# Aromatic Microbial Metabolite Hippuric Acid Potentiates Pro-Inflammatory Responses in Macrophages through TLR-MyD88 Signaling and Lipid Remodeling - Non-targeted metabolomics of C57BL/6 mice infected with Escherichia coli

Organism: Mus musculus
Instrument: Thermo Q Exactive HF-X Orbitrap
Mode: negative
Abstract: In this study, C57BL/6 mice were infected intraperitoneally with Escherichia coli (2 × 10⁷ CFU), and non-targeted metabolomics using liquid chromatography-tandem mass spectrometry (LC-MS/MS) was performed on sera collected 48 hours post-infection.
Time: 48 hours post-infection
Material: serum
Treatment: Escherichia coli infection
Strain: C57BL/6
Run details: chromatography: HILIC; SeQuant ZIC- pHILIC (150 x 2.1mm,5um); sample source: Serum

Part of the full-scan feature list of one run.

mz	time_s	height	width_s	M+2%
297.1532	159	3.1e5	20	-
242.2210	159	2.7e5	12	-
423.2522	159	2.4e5	29	-
447.3122	159	2.2e5	11	-
211.1340	159	2.1e5	18	-
158.0822	160	7.0e5	16	-
213.1497	160	6.4e5	18	-
180.0193	160	5.7e5	30	-
221.1548	160	3.5e5	4	-
116.0798	160	2.6e5	8	-
190.0544	161	1.4e6	15	-
172.0980	161	1.1e6	34	-
391.2858	161	7.6e5	19	-
135.0451	161	7.1e5	20	-
159.1026	161	6.8e5	16	-
520.3415	161	6.0e5	22	-
145.0506	161	5.9e5	12	-
159.0663	161	4.4e5	16	-
283.1916	161	4.1e5	19	-
171.0664	161	3.8e5	22	-
490.2944	161	3.6e5	18	-
215.1653	161	3.5e5	26	-
68.9957	161	3.4e5	8	-
115.0036	161	3.1e5	15	-
843.5606	161	3.0e5	9	-
494.3259	162	3.7e6	20	-
582.3428	162	3.6e6	24	-
459.2523	162	2.4e6	21	-
524.2789	162	2.2e6	27	-
463.2837	162	2.1e6	28	-
604.3269	162	2.0e6	19	-
192.0667	162	1.8e6	10	-
522.3570	162	1.8e6	34	-
518.3257	162	1.7e6	20	-
628.3269	162	1.6e6	49	-
452.2788	162	1.6e6	22	-
476.2789	162	1.4e6	22	-
163.1129	162	1.3e6	68	-
241.2175	162	1.2e6	40	-
500.2787	162	1.1e6	22	-
481.2365	162	9.0e5	22	-
488.2788	162	8.9e5	19	-
206.0823	162	8.6e5	34	-
154.0873	162	8.6e5	19	-
128.5725	162	8.5e5	21	-
197.1547	162	7.2e5	31	-
461.2685	162	7.2e5	48	-
128.5740	162	7.0e5	18	-
130.9441	162	6.8e5	8	-
196.0252	162	6.6e5	28	-
171.1027	162	5.0e5	62	-
156.0667	162	4.6e5	15	-
213.1861	162	4.5e5	38	-
115.9207	162	4.4e5	9	-
483.2523	162	4.3e5	22	-
542.3259	162	4.3e5	16	-
531.3004	162	3.8e5	20	-
566.3259	162	3.7e5	43	-
116.9285	162	3.5e5	26	-
363.2181	162	3.4e5	10	-
451.2463	162	3.4e5	20	-
407.2208	162	3.2e5	28	-
492.2499	162	3.0e5	20	-
200.1293	162	3.0e5	19	-
484.2596	162	2.9e5	9	-
602.3108	162	2.8e5	30	-
91.0553	162	2.6e5	10	-
128.8234	162	2.5e5	19	-
236.0930	162	2.2e5	9	-
447.2887	162	2.2e5	6	-
116.0434	162	2.1e5	8	-
134.8946	162	2.1e5	6	-
125.0546	164	2.8e6	4	-
257.1761	164	2.0e6	6	-
464.2785	164	1.8e6	29	-
128.0842	164	1.7e6	9	-
457.2367	164	1.1e6	19	-
78.9591	164	1.1e6	25	-
335.2231	164	9.2e5	12	-
468.2498	164	8.7e5	34	-
480.3102	164	8.7e5	30	-
311.1688	164	8.1e5	28	-
303.1275	164	7.7e5	7	-
152.9958	164	7.0e5	17	-
127.0496	164	6.7e5	6	-
148.0404	164	6.4e5	15	-
135.9709	164	5.1e5	77	-
133.0870	164	4.8e5	9	-
419.2574	164	4.7e5	11	-
313.2388	164	4.5e5	27	-
242.1764	164	4.1e5	24	-
146.9083	164	4.1e5	7	-
99.0451	164	3.9e5	18	-
127.0513	164	3.5e5	17	-
305.1432	164	3.1e5	6	-
540.3315	164	2.1e5	28	-
178.0511	165	3.8e6	4	-
255.1604	165	3.5e6	4	-
201.1133	165	2.8e6	4	-
127.0764	165	2.8e6	6	-
249.0883	165	2.5e6	3	-
131.0713	165	2.5e6	24	-
177.0227	165	1.5e6	6	-
227.1404	165	1.5e6	4	-
147.0663	165	1.4e6	4	-
379.1410	165	1.1e6	6	-
464.3019	165	1.0e6	4	-
492.3102	165	9.5e5	30	-
309.1710	165	8.0e5	4	-
157.0870	165	7.9e5	16	-
143.0350	165	7.8e5	6	-
285.2073	165	6.6e5	19	-
141.0921	165	6.2e5	20	-
248.0802	165	6.1e5	13	-
178.5812	165	6.0e5	4	-
319.1399	165	5.7e5	4	-
99.0088	165	5.6e5	7	-
151.0400	165	5.3e5	29	-
127.0400	165	5.2e5	12	-
211.0977	165	4.8e5	17	-
169.0871	165	4.2e5	16	-
209.0820	165	4.2e5	7	-
265.1810	165	3.9e5	10	-
465.3225	165	3.3e5	11	-
405.2649	165	3.2e5	15	-
211.1705	165	3.0e5	32	-
170.0824	165	3.0e5	8	-
281.1760	165	2.5e5	12	-
583.2575	165	2.4e5	11	-
126.0685	166	3.9e6	4	-
253.1447	166	3.6e6	4	-
443.1563	166	2.6e6	4	-
246.0966	166	2.5e6	3	-
264.1372	166	2.4e6	4	-
252.1324	166	2.3e6	4	-
530.2800	166	2.1e6	6	-
242.9830	166	1.8e6	3	-
121.0764	166	1.6e6	3	-
188.0719	166	1.6e6	4	-
414.2363	166	1.5e6	4	-
267.1240	166	1.5e6	4	-
129.0193	166	1.4e6	7	-
227.9975	166	1.4e6	4	-
194.0492	166	1.2e6	4	-
167.0714	166	1.2e6	4	-
349.2021	166	1.1e6	4	-
188.0928	166	9.0e5	6	-
239.1403	166	7.4e5	74	-
291.6265	166	6.8e5	6	-
478.2944	166	6.1e5	8	-
155.1078	166	5.7e5	25	-
537.0271	166	5.1e5	3	-
215.0928	166	5.1e5	7	-
205.0356	166	5.0e5	3	-
166.0511	166	4.8e5	8	-
619.2897	166	4.8e5	11	-
273.1712	166	4.4e5	4	-
129.0305	166	4.0e5	4	-
169.1234	166	4.0e5	28	-
423.2756	166	3.9e5	9	-
598.3741	166	3.7e5	15	-
111.0087	166	3.5e5	4	-
76.0130	166	3.5e5	28	-
285.2711	166	3.3e5	26	-
300.1818	166	3.3e5	30	-
145.0870	166	3.1e5	8	-
339.2001	166	3.1e5	31	-
239.2018	166	2.6e5	29	-
137.0009	166	2.6e5	9	-
330.1710	166	2.4e5	21	-
80.9652	166	2.2e5	13	-
241.0926	167	2.0e6	3	-
291.1247	167	1.1e6	8	-
345.1379	167	9.5e5	4	-
279.9957	167	4.1e5	6	-
223.1341	167	3.4e5	12	-
217.1195	167	3.3e5	7	-
75.0185	167	2.6e5	20	-
177.0922	167	2.3e5	37	-
113.0356	168	3.5e6	3	-
241.0832	168	3.4e6	6	-
210.0442	168	2.9e6	3	-
321.1475	168	1.4e6	6	-
160.0700	168	1.4e6	6	-
229.1194	168	6.4e5	4	-
454.0933	168	6.3e5	3	-
285.0730	168	4.3e5	4	-
79.9574	168	3.2e5	9	-
117.0193	168	2.3e5	19	-
214.0848	169	6.2e5	6	-
304.0790	169	4.7e5	8	-
277.0598	169	4.6e5	6	-
277.1195	169	3.1e5	26	-
844.5723	169	2.4e5	12	-
528.2795	170	2.7e6	8	-
151.0513	170	2.6e6	7	-
103.0037	170	4.6e5	6	-
736.3918	170	3.8e5	7	-
251.1040	170	3.3e5	6	-
347.2104	170	3.2e5	8	-
197.7477	170	2.8e5	8	-
138.0560	170	2.5e5	6	-
490.2945	170	2.3e5	21	-
375.2486	170	2.3e5	9	-
87.0080	171	1.6e6	6	-
208.0287	171	9.1e5	7	-
133.0582	171	5.7e5	8	-
87.0014	171	5.6e5	4	-
110.9757	171	5.2e5	7	-
523.3604	171	3.9e5	36	-
167.0462	171	3.2e5	8	-
820.5686	171	2.6e5	9	-
429.1770	171	2.5e5	6	-
211.1341	171	2.3e5	17	-
404.1929	171	2.1e5	7	-
68.9957	171	2.1e5	36	-
481.3136	171	2.0e5	12	-
507.2522	171	2.0e5	4	-
87.0099	173	3.8e6	7	-
87.0104	173	1.8e6	6	-
87.0021	173	7.8e5	11	-
90.0188	173	2.9e5	9	-
365.1973	173	2.8e5	9	-
135.0739	174	3.0e5	7	-
275.0887	175	1.3e6	8	-
114.0686	175	1.1e6	9	-
381.1783	175	8.2e5	13	-
75.0139	175	5.4e5	8	-
271.1554	175	5.1e5	8	-
238.1087	175	2.2e5	19	-
501.2822	175	2.0e5	7	-
229.1446	176	1.0e6	9	-
379.2450	176	9.2e5	19	-
86.0248	176	3.1e5	11	-
134.0472	176	3.0e5	11	-
183.0680	177	3.1e5	19	-
143.0713	178	3.7e5	43	-
124.0529	178	3.4e5	4	-
88.0121	179	3.5e6	8	-
149.0009	179	2.1e6	7	-
376.2261	179	5.4e5	19	-
381.6802	179	3.9e5	15	-
763.3650	179	3.7e5	10	-
514.3070	179	2.5e5	9	-
304.1228	179	2.4e5	7	-
166.0512	180	2.9e5	22	-
75.0136	180	2.8e5	12	-
158.0611	180	2.4e5	13	-
123.9020	180	2.1e5	31	-
117.0557	183	4.0e6	10	-
213.0154	183	5.2e5	19	-
180.0337	183	3.6e5	19	-
215.1038	183	3.2e5	11	-
105.0557	183	2.2e5	11	-
380.2574	184	1.0e6	27	-
296.6170	185	2.5e5	19	-
249.0982	185	2.1e5	11	-
283.2644	186	3.7e6	87	-
75.0140	186	3.2e5	19	-
91.0221	187	2.8e6	9	-
126.0608	187	2.3e6	28	-
129.0193	187	2.3e6	7	-
107.0502	187	7.7e5	16	-
95.9802	187	6.4e5	65	-
122.0328	187	2.2e5	33	-
170.9969	188	5.6e5	44	-
293.0780	188	2.8e5	12	-
103.9989	188	2.6e5	29	-
172.1425	188	2.2e5	31	-
115.0036	188	2.1e5	24	-
130.0509	190	2.3e6	19	-
96.9774	190	4.4e5	45	-
138.0196	192	2.8e6	39	-
143.1077	192	2.5e6	38	-
89.0244	192	2.2e6	18	-
215.0734	193	3.7e6	4	-
147.0662	194	5.3e5	25	-
290.0632	194	3.7e5	12	-
263.0442	194	2.8e5	15	-
154.0370	194	2.5e5	38	-
101.0608	195	1.8e6	44	16
183.0678	195	2.8e5	17	-
412.1458	195	2.1e5	12	-
222.0773	196	8.1e5	13	-
446.1784	196	5.2e5	10	-
227.0675	197	1.5e6	12	-
394.0928	197	7.6e5	11	-
113.0608	197	4.0e5	19	-
437.2146	197	3.7e5	11	-
112.0170	198	3.4e5	11	-
75.0141	198	2.8e5	12	-
98.9669	198	2.3e5	33	-
214.0770	199	2.3e6	10	32
103.0460	199	7.2e5	6	-
385.1290	199	4.6e5	10	-
330.1369	199	3.4e5	8	-
117.0193	199	2.6e5	12	-
103.0488	201	1.4e6	3	-
146.0822	201	7.0e5	18	-
88.0405	201	5.9e5	24	-
75.0102	201	4.1e5	18	-
103.0214	202	5.3e5	11	-
100.9856	202	4.6e5	10	-
227.1289	202	4.0e5	22	-
122.9757	202	3.8e5	21	-
400.0548	202	3.0e5	13	-
78.9591	202	2.8e5	12	-
103.0380	203	3.6e6	17	-
201.0646	203	5.6e5	18	-
165.0408	203	2.7e5	9	-
103.0428	204	2.1e6	7	-
103.0313	204	1.6e6	6	-
103.0463	204	1.1e6	10	-
103.0474	204	9.6e5	15	-
247.0574	204	2.9e5	11	-
316.1210	205	8.6e5	18	-
322.0773	205	4.5e5	16	-
203.0619	205	3.4e5	9	-
103.3453	206	5.0e5	13	-
191.0198	206	4.1e5	28	-
102.7361	207	5.7e5	12	-
243.1351	207	3.8e5	25	-
103.0384	208	3.7e6	15	-
103.0484	208	1.5e6	12	-
103.0441	208	9.1e5	18	-
103.0208	208	5.3e5	19	-
103.0241	208	5.1e5	13	-
202.0610	210	1.8e6	16	-
103.0427	210	1.6e6	4	-
89.2694	210	9.2e5	10	-
103.0338	210	8.9e5	25	-
255.0294	210	2.7e5	16	-
221.0124	211	1.9e6	6	-
115.0207	211	1.0e6	15	-
103.0556	211	3.8e5	11	-
114.0244	211	3.3e5	16	-
281.0991	212	5.9e5	16	-
270.9757	213	4.8e5	6	-
89.0691	214	7.4e5	20	-
85.9997	214	6.1e5	7	-
188.9054	218	4.9e5	6	-
189.0462	220	1.5e6	13	-
174.0561	220	4.2e5	6	-
304.2564	220	3.3e5	9	-
89.0398	221	3.3e6	8	-
89.0354	221	2.2e6	12	-
89.0086	222	2.5e6	7	-
89.2695	223	3.9e6	7	-
89.0117	223	2.8e6	13	-
179.0562	223	2.7e6	17	-
89.0372	223	1.7e6	16	-
88.7803	224	3.7e6	12	-
187.0486	224	1.6e6	20	-
196.0285	224	1.1e6	9	-
142.0509	224	6.7e5	26	-
204.0667	224	6.5e5	19	-
71.0138	225	2.0e6	20	-
241.2175	225	7.2e5	124	-
160.0615	227	1.6e6	8	-
270.9757	227	8.1e5	18	-
219.1069	229	4.3e5	24	-
494.3254	229	3.8e5	7	-
288.9861	230	8.4e5	12	-
243.1351	231	3.4e5	19	-
89.0313	232	3.3e6	8	-
421.1972	232	1.8e6	18	-
279.0683	232	8.4e5	7	-
135.0451	232	3.9e5	9	-
843.4024	232	3.8e5	10	-
68.9958	232	2.3e5	18	-
249.0632	233	3.0e5	10	-
73.0295	234	2.2e6	26	-
130.0509	234	1.8e6	12	-
233.1548	234	4.0e5	90	-
167.0350	234	3.0e5	9	-
175.0725	234	3.0e5	11	-
421.6988	235	8.8e5	13	-
202.0611	235	6.7e5	17	-
158.1267	235	2.9e5	141	-
88.0405	235	2.2e5	15	-
197.0317	236	9.4e5	10	-
255.0890	236	2.3e5	11	-
134.0472	238	8.3e5	18	-
215.0735	238	3.0e5	13	-
131.0713	238	2.8e5	18	-
239.0441	238	2.2e5	16	-
155.1077	238	2.1e5	10	-
122.9757	239	4.4e5	66	-
228.2051	240	4.3e5	49	-
158.1186	240	4.0e5	16	-
216.0562	240	3.8e5	21	-
143.0350	240	2.1e5	8	-
89.0316	241	1.9e6	10	-
89.0392	241	5.4e5	6	-
179.0350	241	2.8e5	31	-
199.0379	241	2.1e5	10	-
91.0286	243	3.7e6	15	-
604.3270	243	2.1e5	11	-
221.0124	244	1.9e6	6	-
217.0526	244	1.7e6	19	-
